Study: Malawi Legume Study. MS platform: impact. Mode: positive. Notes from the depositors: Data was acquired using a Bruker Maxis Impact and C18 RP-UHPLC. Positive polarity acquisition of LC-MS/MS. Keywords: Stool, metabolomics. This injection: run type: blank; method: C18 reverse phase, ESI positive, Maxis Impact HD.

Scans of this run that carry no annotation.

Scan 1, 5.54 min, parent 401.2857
Product m/z, relative abundance
401.2882, 100
399.3071, 33
158.0101, 8
212.9959, 8
221.0132, 8
149.0607, 8
215.0224, 8
208.9220, 8
223.9159, 8
278.0195, 8
371.2443, 7
399.2441, 7
126.0266, 7
311.9379, 7
187.0238, 6
297.8813, 6
357.0132, 6
248.9044, 5

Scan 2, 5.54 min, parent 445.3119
Product m/z, relative abundance
445.3139, 100
267.9007, 11
180.1735, 9
149.0662, 9
398.1983, 7
215.0258, 6
221.0778, 6
309.0462, 6
389.9356, 6
136.9281, 5
337.1096, 5
366.8914, 5
223.0853, 5
422.1191, 5
254.8269, 4
443.0643, 4
277.0101, 4
332.0244, 4

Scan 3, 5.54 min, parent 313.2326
Product m/z, relative abundance
149.0601, 100
313.2367, 28
105.0331, 13
97.0990, 3
106.0365, 3
134.9453, 3
121.1040, 3
277.1326, 3
217.1623, 3
230.8827, 2
80.9420, 2
125.0593, 2
213.0349, 2
213.1055, 2
239.9483, 2
166.0765, 2

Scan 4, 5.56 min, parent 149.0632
Product m/z, relative abundance
149.0598, 100
105.0324, 51
136.0394, 8
137.0558, 8
146.0304, 5
130.9670, 5

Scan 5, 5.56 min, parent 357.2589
Product m/z, relative abundance
357.2628, 100
163.0736, 19
80.9439, 8
133.0242, 8
196.1278, 8
214.0535, 7
288.9048, 7
331.9925, 7
237.8835, 7
338.2491, 7
149.0532, 6
170.0223, 6
147.0847, 6
317.0406, 6
267.1396, 5
241.0736, 5
291.8734, 5
297.0721, 5

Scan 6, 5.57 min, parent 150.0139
Product m/z, relative abundance
105.0291, 100
98.9860, 38
82.9468, 33
128.0174, 32
106.0347, 30

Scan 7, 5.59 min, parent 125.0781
Product m/z, relative abundance
125.0811, 100
84.9609, 41
76.0825, 9
83.0605, 9
107.0619, 7

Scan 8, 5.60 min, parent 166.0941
Product m/z, relative abundance
166.0974, 100
124.0856, 60
84.9597, 34
125.9866, 27
143.9965, 19
162.0110, 14
148.0922, 14
102.9662, 9
134.0195, 9
138.1071, 9
137.0968, 8
84.0448, 7
149.0880, 7
120.0727, 5

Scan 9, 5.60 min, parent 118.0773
Product m/z, relative abundance
82.0025, 100

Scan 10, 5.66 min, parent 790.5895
Product m/z, relative abundance
790.5987, 100
443.0261, 56
99.0865, 52
462.2142, 49
534.3013, 41
287.1255, 39
117.0928, 38
538.8146, 38
523.3818, 37
168.0396, 35
176.0393, 35
340.1214, 35
297.0015, 33
463.1739, 33
184.0759, 30
116.0684, 28
642.5545, 28
712.8903, 28

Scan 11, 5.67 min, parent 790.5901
Product m/z, relative abundance
790.5926, 100
117.0932, 68
183.1103, 51
176.1365, 50
184.0763, 45
311.1618, 43
242.0340, 42
366.1368, 38
786.6409, 33
361.1153, 31
395.1292, 30
723.5425, 30
745.2076, 30
168.0372, 28
187.1084, 28
365.2561, 28
412.8764, 28
547.0382, 28

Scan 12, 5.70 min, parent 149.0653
Product m/z, relative abundance
105.0336, 100
143.0738, 18

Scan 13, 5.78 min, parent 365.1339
Product m/z, relative abundance
365.1341, 100
215.0342, 6
349.3106, 5
349.2265, 5
363.1927, 4
238.0526, 4
355.2123, 4
277.8306, 3
157.0447, 3
213.0050, 3
307.1467, 3
242.9488, 3
287.0463, 3
325.0445, 3
229.9941, 3
307.1167, 3
320.1631, 3
145.0290, 3

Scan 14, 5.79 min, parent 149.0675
Product m/z, relative abundance
105.0326, 100

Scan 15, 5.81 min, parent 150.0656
Product m/z, relative abundance
105.0322, 100
130.9102, 32
95.0487, 29
109.0762, 28
140.0373, 24
128.0192, 23
106.0348, 20

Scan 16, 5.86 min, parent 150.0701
Product m/z, relative abundance
105.0320, 100
150.0664, 98
124.0976, 46
95.0124, 36
105.0495, 28
110.0866, 26
148.0585, 19
120.9965, 17

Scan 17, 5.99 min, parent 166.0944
Product m/z, relative abundance
124.0870, 100
166.0978, 83
84.9577, 14
125.0896, 14
148.0873, 11
143.9936, 9
125.9864, 8
125.9691, 7
82.0261, 7
110.8738, 7
125.0721, 7
83.0595, 7
156.9974, 6
126.0904, 5
84.0456, 5
123.0945, 5

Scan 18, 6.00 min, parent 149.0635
Product m/z, relative abundance
105.0349, 100
125.0485, 33
130.0526, 32
91.0543, 19

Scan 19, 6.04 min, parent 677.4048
Product m/z, relative abundance
365.1398, 100
677.4061, 71
337.1047, 50
538.5197, 20
366.1430, 16
338.1103, 6
396.8870, 5
339.1281, 5
608.5704, 5
637.0643, 5
674.4618, 5
675.4410, 5
141.0673, 5
540.5163, 5
595.0258, 5
247.1701, 4
256.9711, 4
262.0753, 4

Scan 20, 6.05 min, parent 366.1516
Product m/z, relative abundance
110.0714, 100
209.1038, 94
181.0816, 87
285.0634, 87
187.0269, 75
364.2469, 63
311.1265, 56
123.1170, 50

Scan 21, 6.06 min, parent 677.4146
Product m/z, relative abundance
365.1353, 100
337.1066, 78
677.4153, 74
366.1402, 23
184.0730, 14
537.4766, 12
538.5232, 11
214.1265, 10
339.1124, 9
631.4094, 9
365.0321, 8
263.9626, 8
536.3635, 8
341.0399, 7
184.1156, 7
382.7280, 7
233.0756, 6
449.0089, 6

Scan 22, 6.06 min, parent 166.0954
Product m/z, relative abundance
124.0870, 100
166.0980, 88
84.9581, 20
162.0110, 15
148.0855, 11
121.9256, 8
84.0462, 7
125.0887, 7
143.9929, 6
144.9985, 6

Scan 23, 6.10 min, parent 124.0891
Product m/z, relative abundance
124.0862, 100
107.0564, 4
84.0577, 3
84.9594, 3
79.0536, 3

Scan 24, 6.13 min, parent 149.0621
Product m/z, relative abundance
149.0603, 100
105.0334, 46
134.0126, 6
121.0711, 4

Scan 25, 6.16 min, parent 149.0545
Product m/z, relative abundance
105.0332, 100
121.1010, 22
106.0388, 17

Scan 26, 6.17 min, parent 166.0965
Product m/z, relative abundance
166.0991, 100
124.0857, 95
148.0780, 15
125.0829, 9
150.0717, 8
120.0610, 8
151.0121, 7
122.0830, 5
137.1048, 5

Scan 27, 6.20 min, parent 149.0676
Product m/z, relative abundance
105.0327, 100

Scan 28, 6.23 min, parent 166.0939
Product m/z, relative abundance
124.0870, 100
84.9593, 23
125.0878, 12
143.9968, 12
153.0847, 10
125.9873, 9
126.0505, 9
149.0829, 8
83.0840, 7
108.0582, 7
124.0629, 6
148.0828, 6

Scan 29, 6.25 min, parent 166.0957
Product m/z, relative abundance
166.0972, 100
124.0855, 97
125.0837, 21
84.9600, 10
151.9972, 10
107.0149, 8
144.0034, 8
125.9844, 7
124.0650, 7
138.9892, 7
127.0277, 6
162.0060, 5

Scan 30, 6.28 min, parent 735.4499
Product m/z, relative abundance
735.4537, 100
396.0844, 11
631.3806, 9
528.8853, 8
185.0705, 7
131.0689, 7
732.2745, 7
732.4972, 6
360.1764, 6
198.0797, 6
598.8770, 6
689.4678, 6
731.5334, 6
184.0625, 5
562.8071, 5
617.3163, 5
732.9713, 5
443.8571, 5

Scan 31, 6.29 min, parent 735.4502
Product m/z, relative abundance
735.4528, 100
243.2849, 11
168.0725, 10
701.6042, 10
467.0497, 9
690.4472, 8
208.8527, 8
621.8387, 7
447.9863, 7
568.0206, 7
570.8070, 7
223.9325, 7
689.4343, 7
184.0671, 6
397.8685, 6
442.2715, 6
631.3494, 6
733.3854, 6

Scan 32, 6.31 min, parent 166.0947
Product m/z, relative abundance
124.0867, 100
166.0976, 63
126.0635, 12
143.9999, 12
138.0966, 10
84.9625, 8
108.0626, 8
84.0449, 8
86.9754, 7
100.0157, 7
161.9993, 7
149.0815, 6
125.0674, 5

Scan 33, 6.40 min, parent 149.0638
Product m/z, relative abundance
105.0348, 100

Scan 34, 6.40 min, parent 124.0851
Product m/z, relative abundance
124.0871, 100
82.0667, 3
115.9631, 2
116.9707, 1

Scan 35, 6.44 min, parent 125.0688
Product m/z, relative abundance
83.0597, 100
84.9603, 91
85.0407, 54
84.0452, 44

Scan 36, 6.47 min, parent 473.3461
Product m/z, relative abundance
473.3450, 100
266.1986, 10
111.1175, 9
396.2627, 8
299.8972, 7
364.1739, 7
217.0436, 7
261.1076, 7
301.0768, 7
373.2036, 7
412.8210, 7
336.9291, 6
402.8371, 6
179.0686, 6
305.9248, 6
335.0211, 5
293.1044, 5
419.2035, 5

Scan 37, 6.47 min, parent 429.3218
Product m/z, relative abundance
429.3156, 100
324.3291, 10
209.0515, 9
365.1297, 9
382.0198, 9
133.0837, 8
209.1532, 8
415.9623, 7
97.9913, 7
298.0806, 7
281.9989, 6
196.8627, 5

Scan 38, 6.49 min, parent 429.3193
Product m/z, relative abundance
429.3192, 100
101.0713, 9
181.0923, 9
362.2246, 9
274.0186, 9
407.0846, 9
327.2595, 8
203.0242, 8
84.0790, 7
184.2161, 7
305.3075, 7
381.3157, 7
370.2448, 7
310.8991, 6
413.1985, 6
156.0050, 6
223.9931, 6
281.8777, 6

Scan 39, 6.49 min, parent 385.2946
Product m/z, relative abundance
385.2907, 100
255.0161, 9
281.1170, 7
140.0640, 6
149.0131, 6
100.9866, 6
242.0131, 6
140.9967, 5
164.9292, 5
157.0507, 5
383.2451, 5
383.2859, 5
277.1397, 5
383.2006, 5
273.1648, 4

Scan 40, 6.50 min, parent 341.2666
Product m/z, relative abundance
341.2657, 100
163.0755, 32
105.0329, 10
150.0701, 10
339.1165, 9
139.1249, 8
321.9351, 8
199.0938, 7
178.0468, 7
101.0964, 7
321.2212, 7
312.1539, 5
322.3475, 5
308.9462, 5
249.1222, 5

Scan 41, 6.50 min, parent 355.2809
Product m/z, relative abundance
355.2841, 100
267.0774, 8
331.3055, 8
296.1293, 7
90.9764, 6
332.2963, 6
264.2804, 6
301.2959, 6
329.2774, 6
339.2423, 5

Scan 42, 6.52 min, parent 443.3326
Product m/z, relative abundance
443.3334, 100
313.1277, 11
441.3210, 11
219.9796, 11
260.9955, 10
89.0576, 8
221.1133, 8
245.1938, 7
153.1284, 7
297.2181, 7
317.3224, 7
330.9197, 7
152.9791, 6
366.1545, 6
385.9885, 5
172.9593, 5

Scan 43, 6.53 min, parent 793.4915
Product m/z, relative abundance
793.4875, 100
791.5922, 16
544.4908, 11
749.4949, 10
773.0251, 10
494.7945, 9
676.7809, 9
790.5916, 9
210.9381, 9
467.9346, 8
655.9187, 8
141.1303, 8
348.9149, 8
468.0120, 8
487.6564, 8
747.4853, 8
790.5468, 7
88.0462, 7

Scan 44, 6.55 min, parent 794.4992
Product m/z, relative abundance
794.5026, 100
204.1573, 54
92.0432, 50
202.0168, 41
197.9978, 39
337.1081, 38
175.0945, 36
152.0092, 35
396.8875, 35
423.9221, 35
747.0836, 34
748.5380, 34
750.9293, 34
424.8649, 32
477.1763, 32
580.8339, 32
168.0732, 31
511.3486, 31

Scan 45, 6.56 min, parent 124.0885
Product m/z, relative abundance
124.0868, 100
79.0539, 4
84.9886, 3
83.0549, 3

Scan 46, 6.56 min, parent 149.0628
Product m/z, relative abundance
149.0594, 100
105.0343, 31
139.0167, 7
111.0921, 5
108.0548, 4
121.0121, 4

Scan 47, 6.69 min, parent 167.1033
Product m/z, relative abundance
124.0870, 100
84.9590, 21
125.0872, 18
167.1054, 13
121.0886, 8
84.0826, 7
152.0010, 7
153.0025, 6
150.0619, 6
143.9690, 6
102.9691, 5
138.9906, 5
162.0060, 5
120.9817, 5
149.0253, 5
125.1339, 4
125.1663, 4
164.1559, 4

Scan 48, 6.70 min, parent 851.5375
Product m/z, relative abundance
851.5358, 100
805.5192, 15
849.5961, 13
532.5104, 10
758.8787, 10
847.5725, 10
285.9561, 9
311.9489, 9
169.9825, 8
368.9177, 8
350.9878, 8
512.6174, 8
609.9609, 8
717.0386, 8
213.0726, 8
713.1546, 8
406.0937, 7
441.0818, 7

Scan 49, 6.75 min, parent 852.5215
Product m/z, relative abundance
805.5438, 100
552.8878, 85
806.5627, 80
545.9194, 78
372.7024, 76
299.1759, 73
185.9901, 71
817.9286, 68
300.9837, 61
448.9658, 61
713.7528, 61
262.0978, 59
339.9080, 59
343.1705, 59
367.2233, 59
632.4261, 59
647.4009, 59
763.4637, 59

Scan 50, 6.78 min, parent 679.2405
Product m/z, relative abundance
365.1331, 100
538.5236, 54
337.1060, 34
537.4908, 25
366.1453, 18
677.4108, 16
338.1074, 10
472.0538, 10
284.2962, 9
365.1974, 8
614.0262, 8
530.8559, 8
239.0816, 8
619.8384, 8
363.1657, 7
276.0352, 7
353.0403, 7
437.1575, 7

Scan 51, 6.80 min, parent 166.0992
Product m/z, relative abundance
166.0976, 100
124.0874, 39
148.0860, 12
125.0816, 11
84.9593, 7
126.0700, 7
80.9477, 5
82.9472, 4
153.0303, 4
143.9930, 4
125.9820, 4

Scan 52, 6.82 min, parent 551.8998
Product m/z, relative abundance
175.1317, 100
337.1094, 97
117.0887, 87
235.0959, 69
313.1821, 66
271.9667, 60
101.0738, 52
549.2745, 47
283.0378, 44
320.3730, 44
262.1945, 39
532.3912, 39
304.2041, 37
389.2354, 37
513.3831, 37
550.1311, 35
313.1228, 32
382.6562, 32

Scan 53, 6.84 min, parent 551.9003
Product m/z, relative abundance
117.0882, 100
226.9540, 95
337.1064, 87
439.2441, 87
472.2253, 87
186.1073, 85
281.1657, 82
244.1590, 77
184.0826, 74
491.2601, 74
140.0668, 72
295.2279, 72
305.9096, 72
352.1903, 67
498.0130, 67
534.7676, 67
87.0465, 64
273.1820, 62

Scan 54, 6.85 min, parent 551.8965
Product m/z, relative abundance
117.0926, 100
175.1313, 70
186.1235, 37
337.1122, 37
430.2313, 31
244.1782, 30
157.1288, 27
549.3163, 27
264.9900, 26
356.9633, 26
215.1497, 25
332.9546, 25
184.0742, 25
446.7253, 25
493.9516, 25
534.3296, 24
225.0087, 23
291.2181, 23

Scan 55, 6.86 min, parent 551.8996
Product m/z, relative abundance
186.1267, 100
233.1770, 52
191.0648, 51
184.0663, 42
116.0789, 37
175.1352, 37
244.1661, 35
331.2020, 33
508.5507, 33
530.0856, 32
188.1052, 30
239.1136, 27
316.1368, 26
407.3112, 25
231.9394, 24
270.8724, 24
305.0598, 24
337.1003, 24

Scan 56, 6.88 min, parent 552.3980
Product m/z, relative abundance
117.0915, 100
552.4048, 32
462.2722, 29
233.0827, 26
510.4081, 26
550.1248, 26
169.1063, 25
242.9303, 25
301.2560, 25
302.2131, 25
530.0726, 25
531.2391, 25
533.2864, 25
80.9464, 24
277.2190, 24
133.0828, 23
241.1891, 23
273.1869, 22

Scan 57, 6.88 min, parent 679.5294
Product m/z, relative abundance
337.1035, 100
365.1362, 95
539.5400, 28
538.5152, 26
338.1067, 20
313.2820, 16
537.4846, 16
366.1420, 15
677.4332, 14
124.1259, 12
239.2314, 12
632.3967, 11
404.9811, 11
540.5362, 11
90.9749, 10
392.0056, 9
448.2145, 9
536.1195, 9

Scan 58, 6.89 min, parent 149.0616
Product m/z, relative abundance
149.0597, 100
105.0340, 11
90.9764, 4
83.0569, 3
109.0394, 3
95.0509, 2
105.0067, 2
106.9084, 2

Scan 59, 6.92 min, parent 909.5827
Product m/z, relative abundance
909.5781, 100
863.5660, 14
906.6407, 13
905.6349, 12
87.0460, 11
113.1345, 7
723.4456, 7
402.9129, 6
745.9498, 6
311.8860, 5
574.3539, 5
400.2832, 4
485.1562, 4
727.2465, 4
731.5181, 4
807.9897, 4
906.5931, 4
245.0959, 4

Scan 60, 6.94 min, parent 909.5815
Product m/z, relative abundance
909.5812, 100
863.5670, 15
905.6238, 11
906.6407, 9
181.0806, 5
442.9227, 5
221.1185, 5
283.0106, 5
287.0745, 4
793.4528, 4
907.6407, 4
422.0937, 4
449.1526, 4
889.3755, 4
88.0488, 4
313.9570, 4
590.8513, 4
139.0565, 4

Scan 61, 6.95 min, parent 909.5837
Product m/z, relative abundance
909.5768, 100
87.0423, 11
905.6202, 11
689.2581, 8
602.4329, 7
864.5543, 7
905.6658, 7
166.0599, 6
283.0208, 6
907.3544, 6
768.3106, 6
907.5557, 6
777.0302, 5
874.9158, 5
204.0681, 5
264.1530, 5
388.1032, 5
380.9770, 5

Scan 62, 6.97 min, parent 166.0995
Product m/z, relative abundance
166.0992, 100
124.0866, 67
125.0886, 13
143.9998, 7
150.0603, 6
124.0548, 4

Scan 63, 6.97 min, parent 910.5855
Product m/z, relative abundance
910.5859, 100
87.0433, 33
863.5665, 20
140.0637, 18
234.0092, 15
907.2457, 14
267.7318, 13
414.1259, 13
333.9860, 13
754.1560, 13
365.1368, 12
483.3272, 12
570.8152, 12
515.0818, 12
449.1396, 10
533.0892, 10
250.0840, 9
906.6355, 9

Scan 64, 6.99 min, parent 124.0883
Product m/z, relative abundance
124.0878, 100
83.0574, 1

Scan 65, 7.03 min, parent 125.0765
Product m/z, relative abundance
83.0606, 100
97.1023, 87
100.0315, 74
107.0621, 69
84.9613, 64
108.0447, 64

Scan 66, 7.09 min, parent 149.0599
Product m/z, relative abundance
149.0607, 100
90.9827, 11
107.0566, 9
105.0250, 6

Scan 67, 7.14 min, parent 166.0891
Product m/z, relative abundance
124.0872, 100
125.0852, 14
108.0054, 8
123.0798, 8
82.0609, 7
84.9600, 5
148.0932, 5
84.0435, 4

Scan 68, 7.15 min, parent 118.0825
Product m/z, relative abundance
112.9805, 100
75.0577, 72
104.9326, 49
94.9441, 47

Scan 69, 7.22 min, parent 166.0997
Product m/z, relative abundance
166.0995, 100
124.0874, 84
125.0913, 10
148.0885, 9
125.0731, 8
121.0756, 7
123.0801, 6
126.0727, 6
83.0579, 5
162.0083, 4
85.0385, 4

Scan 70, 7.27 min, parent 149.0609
Product m/z, relative abundance
149.0616, 100
105.0376, 18
134.0502, 5

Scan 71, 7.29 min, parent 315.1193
Product m/z, relative abundance
149.0612, 100
150.0638, 16
105.0350, 12
313.1803, 6
114.9703, 4
313.1300, 4
203.1520, 4
244.9988, 4
248.1172, 4
127.0282, 4
125.0348, 4
172.0833, 4
152.9695, 3
279.1555, 3
114.0313, 3
80.9480, 3
238.1658, 3
268.1322, 2

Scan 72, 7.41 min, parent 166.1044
Product m/z, relative abundance
124.0882, 100
125.0747, 15
150.0656, 10
100.0618, 6
84.9584, 5
109.0766, 5
123.0829, 5
126.0766, 5
121.0791, 4
162.0122, 4
149.0840, 4
125.0428, 4

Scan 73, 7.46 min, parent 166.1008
Product m/z, relative abundance
166.0987, 100
124.0882, 91
125.0944, 11
81.0437, 9
151.0141, 6
147.1133, 5
150.0710, 4
80.9483, 4
164.1171, 4
85.0404, 4
84.0479, 3
82.0641, 3

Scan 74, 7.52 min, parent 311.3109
Product m/z, relative abundance
270.2807, 100
271.2938, 11
270.2436, 7
229.0639, 6
295.1860, 6
184.0636, 6
186.1064, 5
122.0706, 5
149.0932, 4
226.9550, 4
288.2961, 4
107.9687, 4
213.1358, 4
195.1017, 4
265.2433, 4
270.0608, 4
270.7409, 4
95.0864, 4
